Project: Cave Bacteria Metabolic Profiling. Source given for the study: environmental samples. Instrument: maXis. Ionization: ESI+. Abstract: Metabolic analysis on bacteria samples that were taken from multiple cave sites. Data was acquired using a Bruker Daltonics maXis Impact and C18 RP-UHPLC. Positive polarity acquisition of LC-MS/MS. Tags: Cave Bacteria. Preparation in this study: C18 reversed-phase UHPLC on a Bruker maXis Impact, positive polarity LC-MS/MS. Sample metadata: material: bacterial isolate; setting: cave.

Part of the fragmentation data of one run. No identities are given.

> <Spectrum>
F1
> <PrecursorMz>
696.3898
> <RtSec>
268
m/e	Abundance
245.1130	100
583.3213	38
200.1399	31
229.1538	24
342.1770	24
197.1273	18
638.3467	16
263.1375	16
427.2718	15
584.3227	14
120.0811	14
246.1219	13
217.1309	13
326.2058	13

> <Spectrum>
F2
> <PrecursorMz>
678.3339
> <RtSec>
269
m/e	Abundance
325.1392	100
183.1492	52
211.1434	47
353.1331	44
326.2069	30
258.0627	24
326.1424	24
450.1865	17
116.0709	16
229.1539	13
354.1371	10
240.0525	10
184.1521	7
327.2119	6

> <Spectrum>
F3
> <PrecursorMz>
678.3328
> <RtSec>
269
m/e	Abundance
325.1401	100
183.1489	69
211.1432	66
353.1329	56
326.2051	29
258.0609	20
326.1416	17
229.1539	16
116.0699	15
450.1858	12
184.1537	10
354.1368	9
212.1455	8
240.0502	8

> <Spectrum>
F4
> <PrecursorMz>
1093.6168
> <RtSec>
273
m/e	Abundance
344.1803	100
227.1015	37
926.4962	37
345.1837	22
927.4995	22
583.3217	20
199.1051	13
342.1762	11
229.1148	9
638.3481	9
472.2389	9
1032.6068	8
865.4714	8
455.2625	8

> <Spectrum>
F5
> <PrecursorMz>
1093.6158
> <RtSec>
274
m/e	Abundance
344.1802	100
926.4930	42
227.1018	30
583.3209	25
927.4971	22
345.1825	16
455.2617	14
928.5152	10
342.1807	8
229.1153	8
199.1084	8
1033.6022	8
865.4692	7
928.5024	7

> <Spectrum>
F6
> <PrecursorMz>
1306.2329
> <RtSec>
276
m/e	Abundance
344.1808	100
926.4948	81
927.4996	57
653.3603	53
583.3225	27
340.1625	26
345.1841	26
227.1006	24
472.2376	19
454.2346	17
638.3570	16
928.5119	15
654.3598	14
1032.5880	14

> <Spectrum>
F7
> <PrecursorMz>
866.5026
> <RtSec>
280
m/e	Abundance
473.2749	100
474.2767	29
376.2220	20
120.0805	16
360.1915	15
197.1281	14
217.1310	12
211.1425	11
195.1137	11
218.1404	10
342.1794	10
230.1129	9
229.1536	9
467.2661	9

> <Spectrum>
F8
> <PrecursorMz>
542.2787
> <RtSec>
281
m/e	Abundance
183.1487	100
213.0878	99
217.1357	99
136.0765	90
337.2207	76
245.1250	66
155.0808	64
233.1256	56
229.1536	49
266.1359	49
116.0707	43
187.1069	40
447.2171	39
120.0563	38

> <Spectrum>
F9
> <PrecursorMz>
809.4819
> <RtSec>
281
m/e	Abundance
473.2752	100
360.1889	63
474.2754	43
376.2190	32
342.1815	31
229.1552	29
245.1257	28
183.1516	24
361.1959	22
217.1371	19
751.4355	16
343.1884	15
197.1250	14
244.1296	13

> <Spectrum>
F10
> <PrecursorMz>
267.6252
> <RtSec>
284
m/e	Abundance
167.0589	100
110.0710	61
185.0700	51
140.0515	17
168.0638	16
223.1568	16
213.0673	13
186.0743	13
93.0460	10
83.0588	9
195.0543	8
121.0649	8
209.1028	8
212.0813	6

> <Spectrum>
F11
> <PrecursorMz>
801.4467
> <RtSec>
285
m/e	Abundance
360.1912	100
263.1374	42
415.2048	38
361.1936	36
443.2050	29
252.1498	27
230.1113	26
229.1525	20
244.1319	16
444.2067	16
395.2311	15
687.3243	15
137.0768	14
86.0949	14

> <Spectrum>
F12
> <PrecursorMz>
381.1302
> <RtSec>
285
m/e	Abundance
381.1299	100
129.0995	23
337.1560	19
110.0700	17
104.0556	15
185.0745	15
224.0776	15
209.0692	14
84.0435	13
212.0844	13
91.0558	13
280.1447	13
115.0840	12
236.0814	12

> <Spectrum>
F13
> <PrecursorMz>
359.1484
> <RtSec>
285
m/e	Abundance
91.0535	100
247.1205	27
162.0290	25
324.1371	19
229.0640	19
267.1201	18
167.1245	18
129.1032	18
152.0423	17
92.0601	15
86.0987	15
139.0972	15
84.0818	15
165.1465	15

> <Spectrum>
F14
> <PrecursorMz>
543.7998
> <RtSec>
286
m/e	Abundance
116.0716	100
229.1550	75
268.1089	62
386.1826	45
252.0791	45
120.0540	38
211.1428	31
233.1402	29
278.0911	29
213.0816	28
358.1894	28
230.1550	27
353.2258	26
197.1274	22

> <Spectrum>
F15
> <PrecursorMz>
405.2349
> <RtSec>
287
m/e	Abundance
214.1198	100
223.1446	24
229.1334	18
195.1476	16
243.1491	16
324.2041	16
130.0623	15
158.0600	12
244.1290	12
211.1803	11
342.2128	11
239.1748	11
215.1216	11
147.0770	10

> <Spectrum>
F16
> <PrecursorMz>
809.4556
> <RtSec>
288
m/e	Abundance
244.1290	100
791.4399	42
548.3215	39
324.2047	23
293.1855	22
792.4419	22
352.1996	21
360.1894	17
473.2755	17
147.0775	16
520.3319	15
229.1549	15
440.2504	14
197.1257	14

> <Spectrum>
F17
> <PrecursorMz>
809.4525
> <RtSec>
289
m/e	Abundance
244.1276	100
473.2713	60
229.1506	45
211.1383	27
360.1918	25
223.1399	19
791.4426	19
201.1291	19
293.1878	18
352.1935	18
245.1348	17
549.3146	17
120.0784	16
229.1146	16

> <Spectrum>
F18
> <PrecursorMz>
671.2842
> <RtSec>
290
m/e	Abundance
252.0755	100
296.1008	87
278.0921	56
229.1528	39
425.1251	33
279.0912	31
443.1353	23
317.1402	21
250.0997	21
268.1108	15
211.1468	15
607.3051	13
376.1945	13
312.1955	13

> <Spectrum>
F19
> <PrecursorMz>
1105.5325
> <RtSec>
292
m/e	Abundance
1105.5328	100
230.1101	13
326.1992	11
344.1777	11
1084.5518	9
1085.5533	8
815.8223	8
582.2387	8
811.5923	8
360.1878	7
445.1595	7
592.0917	7
101.0703	7
1103.6068	7

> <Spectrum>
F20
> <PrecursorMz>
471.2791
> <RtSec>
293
m/e	Abundance
269.1849	100
312.1920	97
129.1005	54
326.2046	49
223.1821	36
313.1943	34
110.0955	27
213.1216	25
167.1161	22
270.1876	21
169.0703	19
199.1090	19
86.0951	19
358.1891	19

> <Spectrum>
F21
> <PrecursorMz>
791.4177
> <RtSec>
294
m/e	Abundance
353.1341	100
229.1536	93
325.1385	89
183.1475	62
439.2910	35
326.2007	32
211.1464	28
360.1914	27
326.1481	24
563.2713	21
230.1582	19
450.1866	19
184.1464	19
564.2743	18

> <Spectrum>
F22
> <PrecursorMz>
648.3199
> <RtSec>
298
m/e	Abundance
325.1255	100
551.2616	93
438.1925	87
211.1436	71
348.1897	67
183.1483	62
171.1417	58
280.1248	53
297.1342	53
374.1955	51
602.3430	51
217.1327	48
184.1546	47
489.2614	47

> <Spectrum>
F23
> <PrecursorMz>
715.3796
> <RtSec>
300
m/e	Abundance
360.1891	100
263.1379	76
361.1913	41
328.2001	39
697.3557	31
244.1298	28
310.1900	27
229.1528	26
264.1591	24
110.0731	17
225.1638	16
338.1829	15
166.0931	15
116.0725	15

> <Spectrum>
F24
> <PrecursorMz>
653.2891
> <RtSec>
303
m/e	Abundance
324.0976	100
296.0990	43
325.1000	42
217.1172	29
437.1759	15
211.1458	13
203.1036	11
278.0976	11
226.1183	11
229.1563	10
622.0341	10
326.1043	10
327.2231	10
212.0806	9

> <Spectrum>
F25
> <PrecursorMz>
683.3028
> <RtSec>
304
m/e	Abundance
324.0967	100
296.1017	42
129.1015	21
212.0777	20
325.1002	14
622.0237	14
183.1448	14
415.2315	13
110.0721	13
280.1516	13
437.1762	13
297.1030	12
286.1640	12
263.1409	11

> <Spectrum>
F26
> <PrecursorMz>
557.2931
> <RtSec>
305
m/e	Abundance
263.1398	100
360.1906	82
295.1612	50
264.1161	39
280.1399	29
264.1407	26
195.1089	25
292.1109	24
110.0710	23
229.1542	21
116.0681	20
211.1184	18
361.1928	18
281.1496	17

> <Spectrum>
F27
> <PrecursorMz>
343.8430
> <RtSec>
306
m/e	Abundance
110.0710	100
120.0795	25
85.0855	18
139.0891	17
167.1216	16
341.1802	14
168.1153	13
303.1529	12
323.1706	12
115.0938	12
186.0543	12
221.1444	12
197.1191	11
265.1421	11

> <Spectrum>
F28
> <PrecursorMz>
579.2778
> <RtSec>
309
m/e	Abundance
579.2804	100
432.2067	47
235.1071	27
382.1761	22
116.0699	19
431.1934	18
335.1622	18
221.1298	15
155.0225	15
167.0783	15
553.3300	13
319.1631	13
110.0690	13
433.2137	13

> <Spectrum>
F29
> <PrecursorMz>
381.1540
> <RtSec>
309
m/e	Abundance
105.0337	100
381.1520	47
231.1236	45
106.0368	21
146.0355	15
214.0923	12
167.0587	10
163.0616	9
186.1051	9
232.1326	9
280.1418	8
319.0444	8
212.0850	7
240.0718	7

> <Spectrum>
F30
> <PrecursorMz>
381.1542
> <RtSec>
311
m/e	Abundance
105.0334	100
231.1252	21
381.1527	15
146.0332	13
280.1450	9
232.1240	7
110.0689	6
106.0370	6
359.0403	5
185.0701	5
188.1069	5
94.0697	5
163.0626	5
113.0713	4
